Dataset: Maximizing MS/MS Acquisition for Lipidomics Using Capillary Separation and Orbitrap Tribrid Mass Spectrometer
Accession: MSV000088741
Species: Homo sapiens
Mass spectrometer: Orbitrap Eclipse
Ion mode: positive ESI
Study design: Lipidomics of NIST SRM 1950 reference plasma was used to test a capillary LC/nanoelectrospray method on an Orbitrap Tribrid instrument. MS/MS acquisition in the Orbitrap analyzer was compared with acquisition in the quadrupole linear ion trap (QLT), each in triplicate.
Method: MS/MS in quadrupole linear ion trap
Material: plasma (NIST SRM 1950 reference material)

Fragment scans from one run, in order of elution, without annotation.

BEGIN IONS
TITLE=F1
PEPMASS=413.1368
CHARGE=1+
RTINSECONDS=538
80.9171 80
82.9490 44
90.9600 32
102.1111 22
123.0541 29
134.9900 12
140.8950 14
142.9321 100
158.9061 19
175.0171 11
189.0411 13
202.0740 20
208.8360 17
209.1840 13
216.9000 31
218.8620 31
226.9300 21
231.0260 11
232.9940 21
276.9520 18
284.8580 16
293.0270 15
297.0170 18
301.1320 22
313.0350 20
314.9130 15
353.1220 19
354.9730 18
END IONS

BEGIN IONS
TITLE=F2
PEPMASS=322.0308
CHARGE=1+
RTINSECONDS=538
57.0340 12
57.9240 11
61.9710 12
80.9530 60
83.9901 18
91.0190 15
99.0190 32
115.0680 14
123.1540 92
143.0021 28
144.9250 34
154.8500 22
159.0230 39
164.0650 100
165.0600 11
175.8850 11
184.0490 22
186.0470 12
193.0720 50
202.0940 61
214.9971 15
216.0980 31
245.0910 13
245.9931 14
260.0410 19
272.0630 17
302.3410 14
303.9390 10
END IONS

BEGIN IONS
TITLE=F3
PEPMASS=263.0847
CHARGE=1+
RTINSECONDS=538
64.8990 14
69.0860 5
80.9800 66
83.0130 69
85.0141 4
90.9901 8
95.1270 6
99.0350 5
105.0400 6
109.0270 6
122.0731 5
123.0391 9
132.9960 6
135.0330 38
141.0531 4
144.9281 13
158.8281 5
161.0641 5
162.9590 15
163.8991 22
164.9640 9
202.0191 5
202.9340 16
205.0250 14
221.0630 100
235.1481 6
245.1150 13
END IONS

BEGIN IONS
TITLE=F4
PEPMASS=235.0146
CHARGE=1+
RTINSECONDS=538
56.9491 94
81.0110 7
86.0810 12
101.0270 5
107.0710 5
109.0611 4
123.0440 15
133.0741 6
135.0541 4
161.1230 5
175.1240 6
177.0760 7
179.0750 100
217.0970 8
END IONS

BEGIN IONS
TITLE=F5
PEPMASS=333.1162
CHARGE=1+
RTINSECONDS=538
80.9451 100
90.8990 13
97.0611 6
99.0750 11
102.0630 7
114.9491 7
123.0281 20
135.0410 31
143.0811 15
145.0020 11
158.9910 15
166.8950 14
184.0811 8
188.9860 16
196.8340 14
202.1790 18
203.1870 6
208.9170 7
214.9490 8
216.1951 24
217.0081 14
244.9200 6
250.2480 7
265.0920 7
272.7960 16
274.8141 13
287.0861 12
314.9220 12
END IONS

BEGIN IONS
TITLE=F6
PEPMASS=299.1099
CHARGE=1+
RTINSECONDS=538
80.9330 13
82.8860 5
90.8970 7
104.9041 8
117.0920 8
123.1250 4
134.9870 7
163.0220 8
163.9710 5
165.0430 15
240.9630 7
281.1800 100
283.0050 7
END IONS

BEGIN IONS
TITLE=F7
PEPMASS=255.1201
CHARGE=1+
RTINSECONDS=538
55.0171 7
56.9540 23
68.9771 11
70.9950 10
80.8880 100
83.0350 19
85.0170 7
95.0540 14
97.0720 11
98.9990 16
111.0660 10
114.1420 11
118.9760 8
123.0520 20
133.0990 9
135.0330 12
138.9420 7
142.0010 9
158.8101 8
159.1190 10
161.1730 8
163.0060 7
174.9680 9
196.9440 9
199.0910 9
208.9771 8
212.8961 8
237.0520 9
END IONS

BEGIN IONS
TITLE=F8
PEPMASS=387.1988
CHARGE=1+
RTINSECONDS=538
72.9311 22
80.9870 30
91.0840 24
102.1390 24
123.1240 27
135.0030 37
143.0470 24
148.9690 22
167.0500 25
191.0170 18
193.1371 16
202.1280 13
221.0411 29
223.0930 25
224.9740 63
226.0110 22
227.0220 100
228.9791 18
239.0821 27
240.0500 12
241.0390 40
245.9880 24
255.0730 28
266.8640 16
270.7630 12
297.0941 13
300.9911 30
328.9821 33
END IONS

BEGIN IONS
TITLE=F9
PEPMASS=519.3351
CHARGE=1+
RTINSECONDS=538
73.0021 9
81.0440 6
83.9740 6
102.0600 100
123.1110 18
136.1110 17
167.1411 6
182.0930 6
184.2060 12
202.0060 11
218.0910 6
220.9891 9
239.0941 6
280.9761 6
299.0440 44
302.3140 7
334.7290 19
339.2370 6
345.0230 9
358.9911 6
371.1831 8
376.3310 11
383.1520 9
419.2600 19
456.2460 7
483.2360 20
483.5380 12
501.2901 6
END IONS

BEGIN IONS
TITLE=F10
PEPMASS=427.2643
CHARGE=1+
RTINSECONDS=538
57.0031 9
71.0021 15
81.0800 5
121.0871 12
139.1001 31
185.0750 28
203.1391 100
END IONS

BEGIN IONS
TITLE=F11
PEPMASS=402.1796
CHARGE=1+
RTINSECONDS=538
80.9211 100
83.0500 19
89.0610 17
90.8761 22
104.8521 19
123.1070 65
135.0190 47
137.0750 26
143.1190 25
178.9940 18
185.1430 19
196.8260 29
197.1790 29
203.1500 21
206.9730 47
216.9880 35
221.0861 25
234.8341 28
235.1730 20
253.1570 18
259.9080 33
264.8951 27
274.7320 19
286.8320 19
304.8590 22
332.6660 25
340.8980 23
342.9670 71
END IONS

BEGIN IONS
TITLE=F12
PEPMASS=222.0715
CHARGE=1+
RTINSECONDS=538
72.9710 13
73.9211 7
91.0301 13
92.0591 8
204.0130 100
END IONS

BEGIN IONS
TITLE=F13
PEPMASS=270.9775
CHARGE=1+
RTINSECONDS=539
54.9790 8
56.9681 7
83.0340 19
88.0140 16
91.0010 9
95.0101 6
99.1181 7
101.0580 7
101.9990 9
104.9870 68
116.9410 7
123.0680 21
130.1021 9
135.0410 100
141.0010 6
142.0581 19
144.9720 22
171.0860 7
189.0060 6
197.1250 7
202.0540 8
203.0860 12
212.9830 10
221.0080 15
225.1950 7
228.9821 18
242.9010 19
253.0231 5
END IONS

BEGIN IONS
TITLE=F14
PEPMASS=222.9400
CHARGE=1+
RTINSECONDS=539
44.9160 5
73.0170 38
74.0011 4
74.9980 12
81.0130 6
91.0080 37
92.1120 5
93.1160 20
96.9060 4
100.0930 9
121.1371 5
135.1030 5
149.0401 100
162.9790 4
177.0350 9
181.0361 4
205.0100 40
209.0290 16
211.0520 4
END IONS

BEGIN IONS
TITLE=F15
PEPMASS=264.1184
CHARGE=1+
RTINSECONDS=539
204.0400 50
222.0161 100
END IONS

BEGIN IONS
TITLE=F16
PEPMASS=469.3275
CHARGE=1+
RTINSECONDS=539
80.8911 7
84.0940 9
86.1030 11
102.0641 100
123.1240 23
128.0980 7
168.0710 38
168.8920 5
184.0470 12
189.0940 4
202.1590 8
249.0050 4
266.8391 4
276.8530 5
286.1300 10
288.9030 6
329.1521 6
333.1311 5
343.1330 9
369.1800 32
390.7471 4
409.1241 6
411.1010 7
422.6700 6
423.2920 10
450.8580 6
451.1910 31
452.1560 50
END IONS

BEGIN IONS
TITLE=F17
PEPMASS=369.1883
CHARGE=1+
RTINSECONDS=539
73.0540 8
90.9880 9
149.0051 88
167.0150 82
225.0140 6
281.0171 20
282.9670 6
299.0440 100
327.0861 24
END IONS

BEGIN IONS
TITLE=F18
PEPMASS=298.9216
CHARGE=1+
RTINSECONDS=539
56.9031 4
82.9891 5
90.9580 6
105.0410 9
117.1520 8
162.9360 11
165.0080 19
184.8990 4
213.0740 4
230.9801 6
240.8560 4
281.0440 100
END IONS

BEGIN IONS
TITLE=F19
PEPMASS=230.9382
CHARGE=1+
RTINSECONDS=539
54.8971 30
56.9861 37
62.8990 27
67.0230 23
69.0410 53
80.8870 100
82.9900 52
85.0031 41
90.9580 24
93.0671 21
104.9881 83
109.0851 30
121.1310 34
123.0090 27
133.1001 41
143.0440 26
148.9631 31
157.0530 37
162.8720 49
170.9610 45
173.1790 30
175.0410 77
182.9680 25
185.0750 63
187.0560 24
189.1491 56
203.0310 68
213.0830 68
END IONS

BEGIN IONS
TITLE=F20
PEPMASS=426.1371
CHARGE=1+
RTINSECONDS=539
56.9020 12
69.0341 13
81.0881 35
99.0670 17
101.0230 15
102.1031 17
119.9770 10
145.1490 14
162.0061 11
164.0240 23
184.1551 42
201.9840 24
216.9430 13
228.9220 60
265.1920 12
270.9440 70
283.9530 12
284.9680 100
289.7390 14
290.1720 16
302.1400 25
326.2500 18
330.3690 14
349.1730 21
367.9371 17
384.7720 24
385.2940 40
385.8251 11
END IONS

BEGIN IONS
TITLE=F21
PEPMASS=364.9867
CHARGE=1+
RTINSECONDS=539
80.9520 68
82.9470 31
90.8990 44
102.1131 13
123.0440 36
143.1420 21
144.9830 20
158.8731 20
170.8620 17
184.0560 13
189.0060 90
190.9990 37
202.1790 32
208.8560 22
242.9130 17
244.8940 88
246.9180 18
248.9720 100
269.0201 21
271.0121 18
286.9951 35
296.9281 19
304.6971 22
305.1360 19
306.7810 37
307.2061 32
314.8840 20
344.9160 13
END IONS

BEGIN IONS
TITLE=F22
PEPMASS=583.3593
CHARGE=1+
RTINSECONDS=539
81.0950 4
86.0650 3
102.0630 22
166.1201 3
167.9630 2
184.1290 7
202.0341 13
216.1500 42
284.1410 10
285.2360 5
298.2920 8
325.6941 6
334.6520 15
369.3221 9
375.7621 20
385.3780 4
391.8190 9
426.2050 2
432.7610 17
454.3600 3
476.3000 39
476.8051 3
485.2440 9
489.4210 4
499.2411 4
533.3091 4
567.2700 2
583.3630 100
END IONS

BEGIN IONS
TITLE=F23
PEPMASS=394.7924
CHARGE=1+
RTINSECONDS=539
64.9571 11
80.9120 100
82.9330 43
91.0061 14
102.0810 29
123.0780 43
140.9660 12
142.9820 36
184.1030 14
191.0340 32
198.8800 18
202.0050 23
208.8780 17
216.1891 22
217.0650 10
218.8690 17
220.8781 30
230.8900 23
242.9250 14
259.1250 13
268.7151 17
277.0070 9
278.8730 22
287.0330 11
326.6600 11
327.0901 13
335.0600 10
337.1140 12
END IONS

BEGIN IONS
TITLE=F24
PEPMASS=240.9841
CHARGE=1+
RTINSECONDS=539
54.9211 21
56.9950 41
67.0351 11
69.0520 22
71.0550 20
80.9630 26
83.0550 25
88.1150 11
90.9840 37
93.0141 18
95.0250 16
96.9361 14
104.9790 100
111.0160 16
114.0791 19
121.1540 14
124.9320 11
133.0410 12
142.1360 30
153.1210 12
159.0401 14
160.9120 15
185.0630 22
195.0370 16
196.9471 16
199.0231 24
213.0540 18
223.0100 42
END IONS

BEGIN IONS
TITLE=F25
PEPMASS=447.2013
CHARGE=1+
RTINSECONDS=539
56.9470 20
70.9640 22
73.0950 20
80.9730 10
85.0481 29
91.1001 26
99.0330 28
106.0931 12
119.0680 47
123.1180 20
134.9801 12
149.0090 100
150.9610 20
167.0170 19
169.0270 9
201.9881 27
225.1070 14
226.9491 12
231.0970 11
248.9920 10
306.2680 10
310.8990 16
327.1660 11
343.0620 20
346.9181 10
359.1111 19
360.0550 11
360.9781 69
END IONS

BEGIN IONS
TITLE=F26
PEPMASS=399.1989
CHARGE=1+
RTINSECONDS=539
55.0030 26
56.9781 52
71.0050 25
81.0170 46
83.1040 24
84.0240 30
85.0030 17
101.1230 48
102.0780 72
110.9751 46
123.1610 83
129.0760 30
143.0231 44
145.1600 17
164.9500 17
184.1411 33
193.1290 32
199.0741 100
202.0560 92
203.0490 24
213.0361 24
234.2171 17
246.1310 34
265.1130 20
284.1790 25
284.7760 37
299.2050 23
317.9021 19
END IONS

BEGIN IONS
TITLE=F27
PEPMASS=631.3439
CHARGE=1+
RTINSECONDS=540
101.9861 22
123.1400 16
124.0481 46
157.9140 13
184.2131 35
202.0950 33
216.1810 100
255.0230 18
260.0660 13
312.1971 17
313.7710 17
314.1681 57
329.1410 13
330.0970 18
366.9070 22
371.2850 68
372.9930 19
416.2420 28
417.2491 38
424.3430 17
442.2561 40
456.0701 19
498.2790 20
499.3600 31
515.3021 14
531.2070 67
571.4070 28
573.2161 16
END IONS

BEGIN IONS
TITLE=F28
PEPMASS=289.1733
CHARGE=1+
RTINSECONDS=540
64.9021 6
80.9970 10
82.9110 4
87.9270 4
90.9761 100
99.0750 8
104.9581 5
123.0090 4
145.0730 7
148.0990 77
166.1021 46
168.9610 16
171.0890 4
186.9780 6
188.9440 7
202.1840 4
220.9700 17
228.9050 5
230.9660 8
271.0400 9
END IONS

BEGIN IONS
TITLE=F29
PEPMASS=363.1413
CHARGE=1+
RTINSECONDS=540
56.9731 12
80.9340 10
90.9301 100
99.0310 6
102.1050 6
121.0880 10
123.1020 8
135.0480 4
144.9971 4
149.0020 32
158.9330 58
202.0950 8
226.8161 6
227.1540 8
239.8611 8
269.0951 4
303.1111 7
304.9770 16
309.1651 4
363.1411 58
END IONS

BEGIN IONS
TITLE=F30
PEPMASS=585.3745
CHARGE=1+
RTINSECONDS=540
84.0850 12
101.9881 61
123.1000 50
140.1490 6
158.1160 4
158.9931 6
166.1071 18
169.0170 5
184.1500 60
202.0901 69
216.1820 100
242.0900 5
284.2220 88
285.0200 8
302.1161 14
328.0101 6
331.0840 11
341.1721 5
371.1760 60
384.7610 8
385.1990 42
402.2770 12
449.2830 5
467.2641 17
469.0800 6
478.3370 8
485.2970 25
485.6670 7
END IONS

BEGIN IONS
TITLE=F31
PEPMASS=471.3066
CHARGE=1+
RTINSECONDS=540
80.9141 6
84.0881 5
102.0520 100
123.1181 32
162.0750 4
164.9720 14
184.1351 17
202.0830 18
208.9830 5
216.0420 11
216.9880 4
232.9941 5
271.0101 6
285.2640 5
302.0410 8
324.1770 7
331.1971 19
335.0550 8
371.2120 62
403.1561 8
413.1230 5
424.2711 17
453.0441 4
453.3770 4
454.1170 5
END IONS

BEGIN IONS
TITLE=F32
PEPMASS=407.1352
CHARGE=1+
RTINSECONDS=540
80.9590 74
82.9731 37
84.0560 17
90.9390 28
102.0051 44
105.0560 20
123.0630 25
135.0290 100
142.9950 19
144.9190 33
158.9980 21
202.1420 18
203.0021 60
221.0580 23
228.8930 17
230.8740 23
232.9451 16
242.9190 22
270.9101 97
284.9081 22
289.0131 44
290.9420 36
334.9650 17
338.8260 37
346.7650 22
349.2580 24
357.0250 23
389.0870 26
END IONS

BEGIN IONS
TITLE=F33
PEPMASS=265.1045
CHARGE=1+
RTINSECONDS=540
56.9600 11
81.0110 100
82.9080 20
83.9820 10
84.9720 7
99.0210 25
101.0070 9
102.0760 32
109.0220 8
116.9930 6
123.1210 22
129.0140 7
134.9771 18
144.9601 37
146.0821 6
146.9601 9
148.9590 10
158.9451 22
163.0130 14
176.9430 13
190.9510 6
201.9920 16
205.0970 33
206.8850 9
222.0560 22
223.0190 38
224.0461 9
247.0540 17
END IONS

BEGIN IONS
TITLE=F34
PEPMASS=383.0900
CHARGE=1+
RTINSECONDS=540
80.9260 24
82.9840 7
123.1311 9
126.0751 17
134.9780 12
185.0300 7
188.9600 17
193.0840 7
203.0441 100
208.9760 10
216.1240 29
216.9310 6
230.9521 6
241.9921 65
242.9350 7
244.9370 10
246.8880 13
259.8940 11
264.7850 7
266.9810 12
269.0750 6
288.9580 6
315.0730 11
323.1720 6
324.8720 9
342.7451 8
344.9300 5
365.1110 6
END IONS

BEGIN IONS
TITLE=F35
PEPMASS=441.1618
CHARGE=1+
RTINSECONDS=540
80.9741 29
91.0740 12
98.9690 100
102.0360 25
119.0950 7
120.8660 6
123.0391 31
135.0830 8
140.1300 21
158.9710 12
175.0361 6
184.0531 26
188.9830 9
236.9130 12
245.0151 6
260.9210 7
265.0340 10
284.9560 10
302.1811 10
304.8420 8
315.0560 14
326.9011 8
341.1620 21
344.8941 7
352.1180 41
373.2631 10
381.1471 7
383.1220 9
END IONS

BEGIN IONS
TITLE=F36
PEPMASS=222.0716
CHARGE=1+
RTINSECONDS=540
73.0100 87
75.0470 4
90.9881 100
95.0480 5
163.9780 6
164.9910 5
END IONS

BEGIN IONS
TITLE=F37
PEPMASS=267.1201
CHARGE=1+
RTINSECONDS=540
56.9680 24
69.0591 10
80.9191 100
82.8891 60
85.0360 13
89.0581 9
91.0320 11
94.9800 18
97.0920 11
99.0110 25
101.0430 12
105.1210 10
108.9730 14
120.9841 12
123.0940 16
133.1510 20
140.8700 24
145.1200 13
147.1510 11
149.0170 12
150.9011 13
164.9960 15
188.8221 19
198.9150 11
209.1310 17
222.7790 12
224.9960 38
248.9670 20
END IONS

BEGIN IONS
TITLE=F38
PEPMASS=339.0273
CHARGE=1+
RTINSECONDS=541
57.0260 10
80.9871 57
82.9520 46
85.0570 12
90.9641 61
104.9600 33
123.1600 20
134.9500 96
143.0721 20
145.0060 34
158.9160 33
172.9080 26
184.1051 11
185.0480 10
202.0231 12
203.0300 100
209.0560 11
212.9791 14
220.9470 27
222.9010 23
224.7730 12
243.0720 24
244.9310 14
270.8370 48
271.2000 16
279.0381 18
280.9980 11
293.0440 9
END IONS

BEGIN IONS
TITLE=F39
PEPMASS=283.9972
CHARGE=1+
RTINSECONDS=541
54.8940 12
55.9510 5
56.9900 5
80.9740 13
84.0740 17
85.9891 5
88.0900 49
89.0940 19
102.0360 5
123.0760 19
142.1411 79
143.0421 100
145.0880 10
152.0440 6
164.0670 7
226.1221 6
END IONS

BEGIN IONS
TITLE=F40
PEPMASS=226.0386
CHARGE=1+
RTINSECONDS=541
54.9611 62
72.9721 13
83.0100 32
84.9610 8
90.9010 100
209.0551 5
END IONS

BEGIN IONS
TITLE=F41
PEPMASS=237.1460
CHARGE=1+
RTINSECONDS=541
54.9451 25
57.0030 67
58.8940 65
69.1020 38
81.0260 44
83.0190 30
85.0031 26
88.9871 22
90.9970 100
95.0060 29
97.0641 22
105.0460 25
107.1311 31
109.0670 50
121.0040 42
131.0030 26
148.9810 24
159.0080 21
161.0701 25
163.0530 33
164.9350 21
172.9540 33
177.1610 31
179.0231 28
181.1440 23
191.0631 42
192.0910 21
219.1310 78
END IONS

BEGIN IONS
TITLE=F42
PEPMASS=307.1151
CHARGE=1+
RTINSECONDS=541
58.8911 13
68.9380 10
80.9041 49
82.9691 21
90.9910 100
99.0140 24
102.0870 11
109.0910 11
121.0260 46
123.0590 19
135.1280 10
142.9821 10
144.9180 18
163.1501 13
166.0300 18
168.9960 16
170.9360 95
186.9810 18
189.1470 13
191.0320 41
205.0100 10
212.9641 20
229.0260 18
247.0911 32
248.9530 86
265.1421 10
271.1761 12
289.1190 57
END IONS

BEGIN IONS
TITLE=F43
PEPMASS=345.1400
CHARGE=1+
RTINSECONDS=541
80.9641 11
82.9770 6
90.9081 5
102.0731 7
123.1170 5
204.0040 33
222.0650 100
286.9930 5
END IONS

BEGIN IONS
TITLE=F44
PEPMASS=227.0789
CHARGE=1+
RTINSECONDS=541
54.9680 53
72.9501 12
84.9610 6
90.9351 100
END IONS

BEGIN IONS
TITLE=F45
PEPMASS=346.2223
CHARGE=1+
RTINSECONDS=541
80.9160 34
82.9980 13
90.9861 9
102.0740 73
103.0461 27
123.0531 27
124.1530 17
135.0350 9
142.9280 14
145.0131 11
189.1460 7
202.0831 14
203.0970 11
206.0440 14
206.9681 8
210.9330 6
223.9900 100
229.0120 10
231.0320 16
246.1730 22
247.0981 61
268.9300 8
279.1261 7
286.9860 14
288.8820 7
289.2661 16
291.0490 14
328.9901 11
END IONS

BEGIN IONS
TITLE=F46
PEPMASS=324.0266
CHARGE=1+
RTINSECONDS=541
57.9650 8
66.9961 8
81.0130 39
82.8950 7
84.1120 23
87.1060 7
95.0330 6
99.0850 8
101.0100 6
102.1321 25
119.9530 8
143.0530 11
145.0070 37
159.0401 6
164.0910 100
182.9820 12
184.1230 6
192.9400 6
202.1480 47
214.0910 9
227.1401 7
228.0830 13
252.0251 6
260.1111 6
264.0980 7
278.1390 7
287.9881 8
306.0690 9
END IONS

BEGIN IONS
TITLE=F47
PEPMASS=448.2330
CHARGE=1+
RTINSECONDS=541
56.9820 8
71.0710 14
80.9890 12
84.0780 11
85.1090 14
90.9560 11
98.9630 20
116.9430 12
119.0991 100
120.0080 11
123.0920 9
133.0470 17
135.0400 54
146.9290 9
148.8410 31
149.9650 17
151.0800 18
176.0181 13
202.1250 9
209.8761 12
226.0810 10
279.1060 8
284.3550 10
285.1571 10
352.0330 8
360.2730 9
360.9400 15
362.0880 14
END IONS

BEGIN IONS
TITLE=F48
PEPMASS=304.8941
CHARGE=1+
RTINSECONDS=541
80.9570 8
90.9501 18
102.0760 8
123.1401 10
143.0100 6
145.0790 5
163.9841 100
202.0990 9
244.9820 9
247.0060 8
END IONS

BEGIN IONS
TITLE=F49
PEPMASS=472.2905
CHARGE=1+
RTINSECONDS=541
80.9861 11
89.0670 5
101.0320 7
102.1200 40
123.1240 35
133.1760 8
159.0200 10
165.0810 5
176.0310 8
184.1590 8
202.0780 18
203.0060 5
213.2271 5
216.0930 94
218.0291 5
231.0621 5
234.1990 6
258.1850 100
284.1140 7
302.1090 6
330.9690 7
331.9961 11
334.6640 6
371.2250 9
372.3680 24
445.4860 6
445.8840 8
454.2720 7
END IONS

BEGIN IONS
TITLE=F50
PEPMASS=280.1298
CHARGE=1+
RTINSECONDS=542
57.0040 14
58.0191 18
80.9930 35
83.9741 7
85.0240 13
95.0231 7
100.0910 13
100.9790 10
101.9731 5
123.1000 19
140.1330 5
142.1211 19
149.0691 89
149.9750 100
156.9110 8
161.9870 8
162.9071 11
164.0530 10
171.2100 6
202.1411 8
204.2580 5
212.0931 5
220.1500 12
221.8410 5
222.2320 6
224.0390 94
237.9610 9
262.0231 7
END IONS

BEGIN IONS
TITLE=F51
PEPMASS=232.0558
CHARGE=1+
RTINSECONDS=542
56.9360 14
59.9180 12
69.0690 11
80.9630 17
82.8810 16
85.0670 29
86.0851 29
90.9140 44
97.0140 12
98.9731 23
101.0320 13
105.0920 14
108.9500 11
129.0850 9
149.9201 18
160.0060 12
161.0471 9
169.1991 10
175.9861 17
186.0840 15
193.9271 42
195.9680 12
202.0970 9
204.0640 100
205.9241 9
214.0101 31
222.0750 17
229.9931 21
END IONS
